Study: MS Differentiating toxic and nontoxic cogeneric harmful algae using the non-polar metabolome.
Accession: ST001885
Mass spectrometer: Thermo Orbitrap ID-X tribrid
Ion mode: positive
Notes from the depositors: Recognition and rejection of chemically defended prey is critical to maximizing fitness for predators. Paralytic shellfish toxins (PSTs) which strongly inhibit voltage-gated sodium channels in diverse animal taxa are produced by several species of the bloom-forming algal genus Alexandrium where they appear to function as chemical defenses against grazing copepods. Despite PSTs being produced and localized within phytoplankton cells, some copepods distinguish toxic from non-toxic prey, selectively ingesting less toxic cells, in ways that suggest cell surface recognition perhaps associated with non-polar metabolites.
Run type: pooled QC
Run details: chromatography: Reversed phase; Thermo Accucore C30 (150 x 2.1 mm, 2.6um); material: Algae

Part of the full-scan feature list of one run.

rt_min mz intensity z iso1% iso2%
3.13 797.520 6.7e5 - - -
3.13 622.525 2.4e6 1 38 -
3.13 774.610 6.0e5 - - -
3.14 742.562 6.4e5 - - -
3.15 832.524 2.9e6 1 66 -
3.15 832.593 2.4e6 1 54 -
3.15 826.546 1.8e6 1 55 -
3.15 610.447 1.8e6 1 41 -
3.15 643.476 8.3e5 - - -
3.15 938.672 7.4e5 1 53 -
3.15 1579.021 6.5e5 1 97 75
3.16 686.557 4.8e6 1 48 11
3.16 876.656 1.4e6 1 63 19
3.16 587.410 1.2e6 1 53 -
3.16 616.515 8.2e5 1 49 -
3.16 843.502 7.6e5 1 44 -
3.16 730.583 7.3e5 1 44 -
3.16 1028.630 7.0e5 1 75 -
3.16 714.531 6.3e5 1 55 -
3.17 838.546 4.5e6 1 50 18
3.17 605.420 2.0e6 1 40 9
3.18 906.538 2.8e6 1 54 19
3.18 812.604 2.2e6 1 54 -
3.18 870.589 1.8e6 1 61 -
3.18 787.464 1.2e6 1 43 -
3.18 331.227 9.2e5 - - -
3.18 930.646 8.9e5 1 68 -
3.18 844.630 8.6e5 - - -
3.18 638.499 8.2e5 1 30 -
3.18 598.447 6.8e5 1 47 -
3.18 649.458 6.4e5 - - -
3.18 797.555 6.3e5 1 29 107
3.18 1231.815 6.3e5 1 90 -
3.18 785.508 5.9e5 - - -
3.18 758.593 5.7e5 1 67 -
3.18 643.376 5.5e5 - - -
3.19 664.536 2.2e6 1 34 29
3.19 582.546 5.7e5 - - -
3.20 814.583 2.5e6 1 52 -
3.20 818.578 2.2e6 1 52 -
3.20 670.504 8.4e5 1 63 -
3.20 841.579 8.2e5 - - -
3.20 611.467 7.5e5 - - -
3.20 976.664 6.3e5 1 54 -
3.21 878.282 2.3e6 1 67 42
3.21 738.515 1.5e6 1 47 -
3.21 642.473 1.2e6 - - -
3.21 1116.668 8.2e5 1 67 -
3.21 860.625 6.5e5 - - -
3.21 622.504 6.0e5 - - -
3.22 770.557 9.8e5 - - -
3.23 1021.592 8.1e5 1 67 -
3.24 728.567 2.3e6 1 47 -
3.24 1766.180 9.3e5 1 92 -
3.24 879.978 8.4e5 - - -
3.24 865.321 8.2e5 - - -
3.24 856.558 2.1e6 1 51 18
3.24 838.619 1.6e6 1 35 -
3.25 788.604 3.7e6 1 50 -
3.25 904.599 3.4e6 1 61 19
3.25 578.499 2.6e6 1 25 -
3.25 620.492 2.6e6 1 42 -
3.26 377.284 1.1e6 - - -
3.27 810.529 8.3e5 - - -
3.28 674.520 2.7e6 1 50 -
3.28 600.484 2.0e6 1 37 -
3.28 617.518 2.0e6 - - -
3.28 716.546 1.2e6 - - -
3.28 778.714 7.5e5 - - -
3.30 844.630 4.5e6 1 47 16
3.30 746.557 3.2e6 1 69 -
3.30 1425.007 3.0e6 1 82 57
3.30 173.448 1.8e6 - - -
3.30 612.462 1.5e6 1 32 -
3.30 653.442 1.3e6 - - -
3.30 620.510 1.3e6 - - -
3.30 589.425 1.2e6 - - -
3.30 766.504 7.3e5 - - -
3.31 616.515 4.5e6 - - -
3.31 607.436 1.7e6 1 44 -
3.31 1566.119 1.2e6 1 148 89
3.31 754.562 9.4e5 - - -
3.31 858.540 8.5e5 - - -
3.31 618.521 6.2e5 - - -
3.32 716.567 1.9e6 - - -
3.32 740.546 1.5e6 - - -
3.32 808.524 1.2e6 - - -
3.32 465.514 1.1e6 - - -
3.33 1400.982 1.5e6 1 96 42
3.33 698.499 1.4e6 1 68 -
3.33 333.242 6.3e5 - - -
3.33 636.462 6.2e5 - - -
3.33 862.541 5.6e5 - - -
3.34 686.182 2.3e6 1 43 38
3.34 762.531 9.3e5 - - -
3.34 845.518 6.1e5 1 45 -
3.35 878.569 3.5e6 1 70 -
3.35 629.418 2.7e6 1 42 -
3.35 652.494 2.6e6 1 38 12
3.35 816.562 2.4e6 1 47 -
3.35 736.513 2.2e6 1 50 -
3.35 640.515 2.0e6 1 38 -
3.35 740.531 1.8e6 1 44 -
3.35 636.520 1.1e6 1 37 -
3.35 717.571 9.4e5 - - -
3.35 831.618 7.2e5 - - -
3.35 804.598 6.7e5 - - -
3.35 627.472 6.1e5 - - -
3.35 405.213 5.6e5 - - -
3.35 492.405 1.2e6 1 34 -
3.35 834.540 9.3e5 1 50 -
3.35 645.470 7.7e5 - - -
3.36 903.667 4.1e6 1 60 19
3.36 447.347 1.3e6 1 40 -
3.36 824.646 1.1e6 1 49 -
3.36 928.599 9.3e5 1 52 -
3.36 668.546 8.5e5 1 50 -
3.36 684.541 6.9e5 1 45 -
3.37 590.445 1.1e6 1 42 -
3.37 754.619 7.8e5 1 43 -
3.37 534.452 6.1e5 - - -
3.37 836.603 5.8e5 1 59 -
3.38 798.588 3.6e6 1 50 -
3.38 954.615 9.2e5 1 46 19
3.38 712.572 9.0e5 1 42 -
3.39 811.497 1.5e6 1 36 9
3.40 442.473 3.2e6 1 30 -
3.40 470.504 2.0e6 1 36 7
3.40 865.579 1.7e6 - - -
3.40 880.928 1.2e6 1 56 -
3.40 629.475 7.4e5 - - -
3.40 539.428 5.6e5 1 27 -
3.41 815.805 3.0e6 1 56 18
3.41 843.755 1.8e6 1 58 18
3.41 1212.213 1.3e6 1 85 48
3.42 419.397 3.3e6 1 28 -
3.42 441.453 2.0e6 1 36 5
3.42 859.539 1.2e6 1 56 -
3.43 770.614 2.4e6 1 54 12
3.43 748.572 2.0e6 1 32 10
3.43 1256.736 1.2e6 1 50 38
3.43 787.693 1.0e6 - - -
3.43 843.646 7.9e5 1 57 -
3.43 977.839 7.7e5 1 39 -
3.43 536.588 6.4e5 - - -
3.43 652.551 6.0e5 1 49 -
3.43 746.535 5.7e5 - - -
3.43 589.483 5.5e5 1 45 -
3.44 616.461 1.5e6 1 29 -
3.44 954.703 6.1e5 1 66 -
3.44 576.483 5.9e5 1 40 -
3.44 762.565 5.9e5 1 36 -
3.45 857.625 6.4e5 1 49 -
3.46 631.433 1.7e6 1 34 -
3.46 780.620 1.5e6 1 58 12
3.46 760.201 1.1e6 1 40 25
3.46 670.504 8.6e5 1 56 -
3.46 814.619 7.8e5 - - -
3.46 871.533 7.2e5 1 73 -
3.46 436.342 7.0e5 - - -
3.46 628.551 6.3e5 1 41 -
3.46 832.557 6.0e5 1 74 -
3.47 650.536 1.0e6 - - -
3.47 642.473 7.8e5 1 55 -
3.47 1005.859 6.1e5 1 58 -
3.47 866.578 3.9e6 1 52 17
3.47 654.509 3.3e6 1 44 -
3.47 760.573 2.2e6 1 35 12
3.47 853.579 1.4e6 - - -
3.47 655.433 1.2e6 1 35 -
3.47 780.599 1.0e6 1 59 -
3.48 605.477 1.1e6 1 38 -
3.48 609.451 1.1e6 1 46 -
3.48 943.662 6.0e5 1 60 -
3.48 563.467 5.9e5 1 44 -
3.49 922.677 2.6e6 1 64 21
3.49 638.478 2.3e6 1 53 -
3.49 718.562 1.6e6 1 44 16
3.49 837.584 1.6e6 1 52 24
3.49 598.504 1.6e6 1 37 22
3.49 724.573 1.4e6 1 46 17
3.49 581.478 1.3e6 1 42 -
3.49 744.520 9.7e5 1 54 -
3.49 899.672 9.1e5 1 63 24
3.49 624.462 7.4e5 1 38 -
3.50 1551.015 2.4e6 1 90 45
3.50 787.523 2.2e6 1 24 -
3.50 572.467 1.8e6 1 34 10
3.50 812.556 1.7e6 1 42 20
3.50 1568.041 1.5e6 1 92 48
3.50 633.452 1.4e6 1 36 8
3.50 790.483 1.1e6 1 22 -
3.50 698.557 9.3e5 - - -
3.50 938.672 8.4e5 1 68 -
3.50 646.505 8.3e5 1 45 -
3.50 523.472 6.7e5 1 33 -
3.50 1635.586 6.7e5 1 49 -
3.50 615.441 6.6e5 1 45 -
3.51 1585.068 2.7e6 1 117 80
3.51 1585.569 1.2e6 2 259 -
